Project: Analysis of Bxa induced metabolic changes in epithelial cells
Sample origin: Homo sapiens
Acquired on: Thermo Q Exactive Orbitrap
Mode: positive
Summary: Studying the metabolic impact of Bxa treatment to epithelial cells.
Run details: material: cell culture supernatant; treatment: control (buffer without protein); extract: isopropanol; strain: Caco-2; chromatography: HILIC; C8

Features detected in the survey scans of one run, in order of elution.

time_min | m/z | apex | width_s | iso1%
7.68 | 178.024 | 6.1e4 | 2 | -
7.68 | 614.811 | 5.5e4 | 1 | -
7.68 | 698.772 | 3.3e4 | 2 | -
7.68 | 156.042 | 3.3e4 | 13 | -
7.68 | 464.860 | 2.1e4 | 2 | -
7.68 | 148.060 | 2.1e4 | 2 | -
7.68 | 548.822 | 1.8e4 | 1 | -
7.69 | 478.836 | 1.9e5 | 2 | 6
7.69 | 630.785 | 5.2e4 | 2 | -
7.69 | 480.345 | 3.0e4 | 3 | 30
7.69 | 714.746 | 2.4e4 | 2 | -
7.69 | 329.973 | 2.3e4 | 2 | -
7.69 | 192.040 | 2.1e4 | 3 | -
7.69 | 782.734 | 1.9e4 | 1 | -
7.69 | 562.798 | 8.6e4 | 2 | -
7.69 | 646.759 | 6.1e4 | 2 | -
7.69 | 196.878 | 3.1e4 | 8 | -
7.69 | 564.796 | 2.5e4 | 2 | -
7.69 | 798.708 | 2.0e4 | 1 | -
7.70 | 578.772 | 1.0e5 | 3 | 8
7.70 | 746.694 | 3.8e4 | 2 | -
7.70 | 664.731 | 3.0e4 | 2 | -
7.70 | 730.720 | 2.8e4 | 2 | -
7.70 | 648.757 | 2.2e4 | 2 | -
7.70 | 518.301 | 1.8e4 | 3 | -
7.70 | 594.746 | 1.2e5 | 3 | 8
7.70 | 193.998 | 7.7e4 | 5 | -
7.70 | 662.733 | 6.1e4 | 2 | -
7.70 | 252.046 | 6.1e4 | 6 | 13
7.70 | 748.692 | 2.0e4 | 2 | -
7.70 | 735.786 | 2.0e4 | 4 | -
7.71 | 678.707 | 7.1e4 | 2 | 11
7.71 | 694.681 | 4.8e4 | 2 | -
7.71 | 762.668 | 3.8e4 | 2 | -
7.71 | 278.870 | 2.7e4 | 4 | -
7.71 | 764.666 | 2.3e4 | 2 | -
7.71 | 542.732 | 1.3e5 | 2 | 8
7.71 | 374.809 | 1.3e5 | 3 | -
7.71 | 610.719 | 1.1e5 | 3 | 7
7.71 | 212.852 | 4.6e4 | 5 | -
